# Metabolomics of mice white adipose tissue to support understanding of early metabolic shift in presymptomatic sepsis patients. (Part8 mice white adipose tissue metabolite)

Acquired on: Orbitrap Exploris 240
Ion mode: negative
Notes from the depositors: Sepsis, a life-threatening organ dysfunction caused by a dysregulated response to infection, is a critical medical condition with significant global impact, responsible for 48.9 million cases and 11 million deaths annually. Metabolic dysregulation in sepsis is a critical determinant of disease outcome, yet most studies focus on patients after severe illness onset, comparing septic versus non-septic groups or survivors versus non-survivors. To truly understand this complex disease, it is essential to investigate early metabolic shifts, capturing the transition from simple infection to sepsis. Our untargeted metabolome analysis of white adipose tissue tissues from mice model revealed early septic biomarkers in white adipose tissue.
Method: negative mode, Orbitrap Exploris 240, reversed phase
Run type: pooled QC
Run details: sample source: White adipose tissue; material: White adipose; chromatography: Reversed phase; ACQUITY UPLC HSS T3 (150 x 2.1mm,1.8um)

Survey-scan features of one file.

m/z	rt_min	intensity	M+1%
312.172	7.85	3.8e4	-
127.942	7.85	3.8e4	-
756.740	7.85	3.7e4	-
447.134	7.86	5.9e4	-
195.874	7.87	9.1e4	-
470.838	7.87	8.7e4	-
754.740	7.87	5.7e4	-
206.855	7.87	5.0e4	-
576.862	7.87	3.8e4	-
321.872	7.87	3.2e4	-
224.909	7.88	3.9e4	-
175.942	7.89	4.8e4	-
223.901	7.90	9.8e4	-
420.250	7.90	9.1e4	-
315.181	7.90	8.3e4	-
341.179	7.90	3.4e4	-
403.850	7.90	3.2e4	-
459.981	7.91	1.4e5	33
437.241	7.91	7.5e4	-
478.777	7.91	6.5e4	-
266.896	7.91	4.0e4	-
394.818	7.91	3.6e4	-
443.949	7.93	1.1e5	-
371.901	7.93	9.1e4	-
102.934	7.93	8.4e4	-
610.810	7.93	6.2e4	-
221.842	7.93	4.2e4	-
83.931	7.93	3.7e4	-
384.874	7.93	3.3e4	-
462.878	7.94	1.2e5	-
384.861	7.94	7.9e4	-
327.906	7.94	4.0e4	-
362.941	7.95	5.4e4	-
318.872	7.95	3.5e4	-
121.923	7.95	3.4e4	-
622.707	7.96	6.5e4	-
398.887	7.96	4.1e4	-
556.817	7.96	4.0e4	-
766.696	7.96	3.6e4	-
330.827	7.96	3.4e4	-
302.874	7.96	3.2e4	-
438.099	7.97	1.9e5	-
158.979	7.97	1.2e5	-
418.041	7.97	1.1e5	-
239.067	7.97	9.9e4	-
451.076	7.97	4.8e4	-
309.172	7.97	3.8e4	-
180.067	7.98	6.1e4	-
679.705	7.98	3.9e4	-
265.148	7.98	3.5e4	-
165.844	7.98	3.5e4	-
251.938	7.98	3.4e4	-
573.789	7.98	3.4e4	-
486.974	7.98	3.2e4	-
462.889	7.99	8.2e4	-
191.932	7.99	4.8e4	-
511.828	7.99	4.1e4	-
218.952	7.99	3.9e4	-
435.206	8.00	8.6e4	-
473.836	8.00	8.3e4	-
406.847	8.00	7.4e4	-
393.894	8.00	5.9e4	-
158.939	8.00	4.2e4	-
790.695	8.00	3.7e4	-
611.717	8.00	3.7e4	-
688.752	8.01	6.8e4	-
690.750	8.01	4.4e4	-
195.139	8.02	9.2e4	-
141.913	8.02	5.1e4	-
437.222	8.02	4.0e4	-
463.967	8.03	1.3e5	41
793.690	8.03	4.0e4	-
224.909	8.03	4.0e4	-
421.956	8.05	1.7e5	-
373.953	8.05	1.6e5	-
416.008	8.05	1.2e5	-
194.082	8.05	8.6e4	-
375.950	8.05	7.4e4	-
343.893	8.05	4.2e4	-
243.160	8.06	1.8e5	-
380.922	8.07	3.8e4	-
117.000	8.07	3.6e4	-
270.971	8.07	3.2e4	-
502.224	8.08	4.5e4	-
188.888	8.08	3.6e4	-
468.816	8.08	3.3e4	-
435.206	8.09	6.8e4	-
492.195	8.09	6.7e4	-
410.812	8.09	5.0e4	-
678.797	8.09	3.6e4	-
219.951	8.10	1.0e5	-
487.994	8.10	8.7e4	40
241.914	8.10	5.7e4	-
426.829	8.10	5.0e4	-
309.857	8.10	4.9e4	-
482.166	8.10	3.7e4	-
141.936	8.10	3.3e4	-
334.010	8.11	2.0e5	-
344.038	8.11	1.8e5	-
362.049	8.11	1.4e5	-
382.012	8.11	1.2e5	-
369.986	8.11	9.6e4	-
194.924	8.11	6.2e4	-
198.932	8.11	5.3e4	-
209.919	8.11	4.2e4	-
227.165	8.12	1.2e5	-
338.022	8.12	9.6e4	-
394.085	8.12	6.7e4	-
359.031	8.12	6.3e4	-
127.942	8.12	4.8e4	-
175.962	8.12	4.3e4	-
404.114	8.12	4.3e4	-
436.132	8.12	4.0e4	-
302.874	8.12	3.4e4	-
330.827	8.12	3.3e4	-
457.312	8.13	1.5e5	-
149.004	8.13	3.5e4	-
557.813	8.13	3.2e4	-
744.783	8.13	3.2e4	-
471.837	8.14	7.0e4	-
228.908	8.14	6.1e4	-
270.971	8.14	4.0e4	-
306.908	8.16	4.0e4	-
756.741	8.16	4.0e4	-
278.889	8.16	3.9e4	-
617.767	8.16	3.4e4	-
83.931	8.16	3.3e4	-
328.827	8.17	1.1e5	-
394.817	8.17	3.5e4	-
403.849	8.17	3.2e4	-
303.913	8.18	1.4e5	-
494.790	8.18	9.7e4	-
676.797	8.18	7.8e4	-
271.893	8.18	6.5e4	-
206.855	8.18	4.7e4	-
342.854	8.18	4.4e4	-
792.690	8.19	1.1e5	-
533.774	8.19	9.2e4	-
452.923	8.19	4.3e4	-
297.925	8.19	4.1e4	-
395.892	8.19	3.7e4	-
186.934	8.19	3.3e4	-
519.778	8.19	3.2e4	-
253.919	8.20	1.6e5	-
542.822	8.20	1.0e5	-
275.906	8.20	8.7e4	-
297.827	8.20	8.2e4	-
102.934	8.20	7.9e4	-
548.798	8.20	7.3e4	-
576.862	8.20	3.4e4	-
176.949	8.20	3.3e4	-
312.851	8.21	7.8e4	-
747.692	8.21	4.5e4	-
608.735	8.21	4.0e4	-
414.851	8.21	3.4e4	-
288.936	8.21	3.2e4	-
455.786	8.21	3.2e4	-
340.854	8.22	1.1e5	-
474.781	8.22	4.4e4	-
402.867	8.22	3.6e4	-
147.942	8.22	3.2e4	-
474.835	8.23	1.6e5	-
554.720	8.23	7.1e4	-
295.137	8.23	4.5e4	-
237.931	8.23	4.5e4	-
191.932	8.23	4.0e4	-
326.188	8.23	3.9e4	-
498.785	8.23	3.9e4	-
507.876	8.23	3.3e4	-
183.848	8.24	1.9e5	-
220.896	8.24	8.6e4	-
440.886	8.24	7.1e4	-
216.883	8.24	6.7e4	-
187.889	8.24	4.0e4	-
204.974	8.24	3.9e4	-
539.825	8.24	3.8e4	-
305.860	8.24	3.7e4	-
318.872	8.24	3.5e4	-
219.951	8.25	8.5e4	-
536.805	8.25	6.3e4	-
256.921	8.25	3.5e4	-
100.953	8.25	3.3e4	-
223.901	8.26	1.2e5	-
520.269	8.26	9.2e4	-
241.914	8.26	7.5e4	-
269.877	8.26	6.3e4	-
200.859	8.26	6.1e4	-
446.906	8.26	5.1e4	-
212.921	8.26	4.0e4	-
251.938	8.26	3.7e4	-
511.818	8.26	3.7e4	-
406.862	8.26	3.5e4	-
417.849	8.26	3.2e4	-
242.944	8.28	1.8e5	-
525.989	8.28	1.7e5	-
445.977	8.28	1.3e5	-
608.809	8.28	1.3e5	-
444.022	8.28	1.1e5	-
429.048	8.28	1.0e5	-
439.941	8.28	8.9e4	-
474.992	8.28	8.1e4	-
451.967	8.28	7.8e4	-
164.836	8.28	6.2e4	-
238.858	8.28	4.8e4	-
530.792	8.28	4.0e4	-
261.900	8.28	3.4e4	-
616.767	8.28	3.3e4	-
185.845	8.29	1.3e5	-
316.801	8.29	6.8e4	-
668.236	8.29	6.6e4	-
294.954	8.29	5.2e4	-
324.835	8.29	5.1e4	-
172.894	8.29	4.7e4	-
508.874	8.29	4.6e4	-
541.824	8.29	4.5e4	-
174.865	8.29	3.2e4	-
476.776	8.30	1.8e5	21
592.837	8.30	6.8e4	-
524.775	8.30	4.6e4	-
130.984	8.30	3.7e4	-
223.951	8.30	3.3e4	-
524.849	8.31	1.1e5	-
257.176	8.31	5.6e4	-
207.968	8.31	4.9e4	-
593.796	8.32	4.8e4	-
104.929	8.32	4.4e4	-
274.859	8.33	4.8e4	-
481.793	8.33	3.2e4	-
186.934	8.33	3.1e4	-
304.908	8.34	1.1e5	-
525.808	8.34	7.0e4	-
207.976	8.34	6.6e4	-
327.831	8.34	4.7e4	-
514.894	8.34	4.2e4	-
87.925	8.34	4.0e4	-
172.868	8.35	1.5e5	-
325.907	8.35	4.7e4	-
224.909	8.35	4.4e4	-
372.900	8.35	4.3e4	-
860.677	8.35	4.2e4	-
324.908	8.35	3.9e4	-
266.896	8.35	3.7e4	-
184.890	8.35	3.6e4	-
219.845	8.36	6.5e4	-
102.933	8.36	6.3e4	-
738.767	8.36	5.3e4	-
318.798	8.36	4.4e4	-
343.893	8.36	4.2e4	-
240.855	8.36	3.6e4	-
511.826	8.36	3.4e4	-
293.178	8.36	3.2e4	-
589.762	8.37	6.6e4	-
235.858	8.37	5.8e4	-
204.018	8.37	5.7e4	-
156.895	8.37	4.0e4	-
191.932	8.37	4.0e4	-
243.890	8.38	2.0e5	-
223.901	8.38	1.2e5	-
125.899	8.38	7.2e4	-
458.862	8.38	4.3e4	-
141.868	8.38	3.9e4	-
166.994	8.38	3.5e4	-
141.936	8.38	3.4e4	-
204.974	8.38	3.2e4	-
293.885	8.40	1.1e5	-
310.931	8.40	9.9e4	-
239.903	8.40	8.5e4	-
102.933	8.40	7.1e4	-
146.931	8.40	6.5e4	-
411.881	8.40	6.4e4	-
295.882	8.40	4.4e4	-
302.874	8.40	3.4e4	-
182.897	8.41	1.7e5	-
404.846	8.41	1.5e5	-
236.929	8.41	1.1e5	-
219.950	8.41	1.0e5	-
88.933	8.41	4.5e4	-
756.740	8.41	4.4e4	-
155.897	8.41	4.4e4	-
390.873	8.41	3.8e4	-
136.984	8.41	3.7e4	-
333.864	8.41	3.7e4	-
129.976	8.42	9.9e4	-
173.876	8.42	3.5e4	-
468.817	8.42	3.4e4	-
328.213	8.43	2.0e5	-
133.907	8.43	1.6e5	-
219.950	8.43	9.5e4	-
230.843	8.43	9.2e4	-
209.834	8.43	8.7e4	-
183.856	8.43	6.3e4	-
193.857	8.43	5.8e4	-
165.933	8.43	5.2e4	-
171.947	8.43	5.0e4	-
241.914	8.43	4.0e4	-
515.823	8.43	3.8e4	-
225.798	8.43	3.4e4	-
163.847	8.44	1.1e5	-
122.894	8.44	9.9e4	-
488.829	8.44	7.1e4	-
212.911	8.44	6.7e4	-
191.860	8.44	6.6e4	-
384.935	8.44	5.9e4	-
237.873	8.44	4.7e4	-
209.919	8.44	4.3e4	-
511.818	8.44	3.7e4	-
126.905	8.44	3.7e4	-
136.906	8.44	3.1e4	-
159.887	8.45	3.3e4	-
191.929	8.45	3.2e4	-
162.893	8.46	6.2e4	-
146.935	8.46	6.0e4	-
98.907	8.46	5.6e4	-
147.939	8.46	5.3e4	-
330.827	8.46	3.8e4	-
91.912	8.47	1.5e5	-
299.234	8.47	8.1e4	-
148.919	8.47	6.6e4	-
190.934	8.47	6.5e4	-
497.849	8.47	5.0e4	-
171.886	8.47	4.1e4	-
133.904	8.47	3.9e4	-
306.908	8.47	3.9e4	-
573.788	8.47	3.9e4	-
396.891	8.48	9.4e4	-
339.807	8.48	6.2e4	-
375.843	8.48	5.9e4	-
488.091	8.48	5.5e4	-
294.869	8.48	4.3e4	-
496.790	8.48	4.3e4	-
330.899	8.48	4.1e4	-
348.839	8.48	3.4e4	-
353.849	8.49	5.8e4	-
523.774	8.49	4.8e4	-
257.920	8.49	4.7e4	-
654.805	8.49	4.6e4	-
288.936	8.49	4.0e4	-
327.906	8.49	3.5e4	-
229.874	8.51	1.0e5	-
226.966	8.51	7.2e4	-
205.883	8.51	5.5e4	-
160.893	8.51	5.0e4	-
384.874	8.51	3.9e4	-
463.889	8.51	3.2e4	-
226.892	8.52	1.7e5	-
333.135	8.52	1.7e5	-
517.968	8.52	1.5e5	-
214.867	8.52	1.2e5	-
161.850	8.52	1.1e5	-
213.873	8.52	9.8e4	-
401.123	8.52	9.1e4	-
174.908	8.52	8.5e4	-
226.900	8.52	7.7e4	-
241.914	8.52	6.2e4	-
283.856	8.52	6.1e4	-
175.962	8.52	4.7e4	-
143.932	8.52	4.3e4	-
131.944	8.52	4.2e4	-
271.874	8.52	3.8e4	-
124.891	8.52	3.4e4	-
350.125	8.53	1.4e5	-
489.825	8.53	4.4e4	-
615.041	8.53	4.2e4	-
474.192	8.53	3.4e4	-
216.870	8.53	3.4e4	-
158.893	8.53	3.3e4	-
305.860	8.53	3.2e4	-
187.861	8.54	9.9e4	-
222.901	8.54	5.0e4	-
538.801	8.54	4.7e4	-
394.817	8.54	4.0e4	-
184.890	8.54	4.0e4	-
187.098	8.54	3.4e4	-
262.858	8.54	3.2e4	-
207.919	8.55	1.9e5	-
228.846	8.55	1.3e5	-
233.861	8.55	9.5e4	-
173.909	8.55	8.4e4	-
310.857	8.55	6.5e4	-
289.895	8.55	5.5e4	-
175.910	8.55	5.2e4	-
161.894	8.55	5.0e4	-
660.824	8.55	4.0e4	-
221.842	8.55	3.6e4	-
321.872	8.55	3.5e4	-
192.929	8.56	1.3e5	-
189.858	8.56	6.8e4	-
586.818	8.56	5.5e4	-
349.903	8.56	4.5e4	-
100.953	8.56	3.3e4	-
181.907	8.56	3.2e4	-
365.140	8.57	1.6e5	24
511.071	8.57	5.8e4	-
171.879	8.57	4.8e4	-
159.008	8.57	4.0e4	-
266.896	8.57	3.9e4	-
214.880	8.57	3.2e4	-
388.874	8.58	1.5e5	-
123.878	8.58	9.8e4	-
382.131	8.58	7.4e4	-
